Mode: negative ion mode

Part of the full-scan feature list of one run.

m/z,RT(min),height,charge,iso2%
670.262,16.36,9.2e1,-,-
465.344,16.36,8.9e1,-,-
811.531,16.37,1.1e2,-,-
683.512,16.39,1.5e3,1,-
953.556,16.41,1.2e3,1,20
907.550,16.41,2.8e2,1,-
881.501,16.41,2.2e2,1,21
841.467,16.41,2.0e2,-,-
847.439,16.41,1.1e2,1,-
144.927,16.41,7.7e1,-,-
801.437,16.42,1.1e2,1,-
423.334,16.45,2.0e2,1,-
495.318,16.46,1.7e2,1,-
1106.880,16.47,1.5e2,-,-
575.455,16.54,8.7e1,-,-
613.469,16.58,1.3e2,1,-
572.432,16.59,3.1e3,1,11
451.321,16.59,2.4e3,-,-
452.331,16.59,9.3e2,1,-
685.516,16.59,9.1e1,1,-
467.359,16.63,2.4e2,1,-
711.506,16.63,1.1e2,-,-
951.787,16.69,9.1e1,1,-
845.623,16.70,8.4e1,1,-
1091.853,16.73,8.4e1,-,-
985.814,16.74,7.9e1,-,-
1106.878,16.75,3.3e2,-,-
423.335,16.76,7.7e1,1,-
967.812,16.77,1.2e2,-,-
467.349,16.78,8.2e1,-,-
1033.771,16.80,8.0e1,-,-
437.345,16.81,7.8e1,-,-
1049.796,16.82,1.0e2,-,-
901.683,16.86,6.5e2,1,27
887.700,16.86,2.8e2,1,31
671.508,16.86,9.9e1,1,-
698.507,16.87,9.4e1,-,-
1033.787,16.88,1.0e2,-,-
805.628,16.88,8.4e1,-,-
1136.881,16.89,1.3e2,-,-
1108.871,16.89,8.8e1,-,-
915.700,16.89,9.9e1,-,-
985.799,16.89,9.3e1,-,-
981.798,16.90,1.0e2,1,-
697.519,16.91,2.1e2,1,-
481.353,16.91,9.2e1,-,-
437.346,16.92,1.3e3,1,-
781.476,16.98,1.6e2,-,-
681.424,16.98,1.4e2,-,-
782.469,16.98,1.1e2,-,-
640.387,16.98,1.1e2,-,-
719.443,16.99,1.4e3,1,-
685.387,16.99,6.0e2,1,12
808.490,16.99,2.1e2,-,-
845.435,16.99,1.3e2,-,-
725.430,16.99,8.8e1,-,-
791.476,17.00,1.1e4,-,-
792.502,17.00,6.6e3,1,6
745.497,17.00,9.1e2,1,16
1538.013,17.00,3.3e2,1,-
1492.010,17.00,2.6e2,1,44
277.222,17.00,1.0e2,-,-
783.470,17.00,9.6e1,1,-
1091.853,17.00,1.2e2,-,-
513.317,17.00,1.0e2,-,-
679.412,17.01,9.9e2,1,-
639.382,17.01,2.3e2,-,-
808.498,17.01,2.2e2,1,-
112.988,17.02,1.5e2,-,-
979.569,17.02,1.3e2,-,-
574.441,17.03,8.1e1,-,-
889.691,17.03,8.0e1,-,-
1092.856,17.04,1.5e2,-,-
571.383,17.04,1.0e2,-,-
1103.849,17.04,8.9e1,-,-
981.591,17.05,1.9e3,1,20
1133.867,17.05,1.3e3,1,39
935.586,17.05,3.8e2,1,-
1147.875,17.05,2.7e2,1,55
697.508,17.05,2.0e2,-,-
669.517,17.05,1.9e2,-,-
1033.782,17.05,1.7e2,1,51
915.687,17.05,1.7e2,-,-
815.610,17.05,1.3e2,1,-
873.681,17.05,1.1e2,1,-
1093.844,17.05,8.6e1,-,-
999.811,17.05,8.4e1,1,-
1105.870,17.06,8.9e2,1,37
115.919,17.06,5.0e2,-,-
467.350,17.06,4.5e2,-,-
1121.866,17.06,4.0e2,1,-
585.368,17.06,2.6e2,1,-
980.791,17.06,2.3e2,-,-
1047.796,17.06,2.3e2,1,60
1049.580,17.06,1.8e2,1,-
998.581,17.06,1.7e2,1,21
910.539,17.06,1.6e2,-,-
452.335,17.06,1.2e2,-,-
986.815,17.06,1.1e2,-,-
1195.880,17.06,1.0e2,1,-
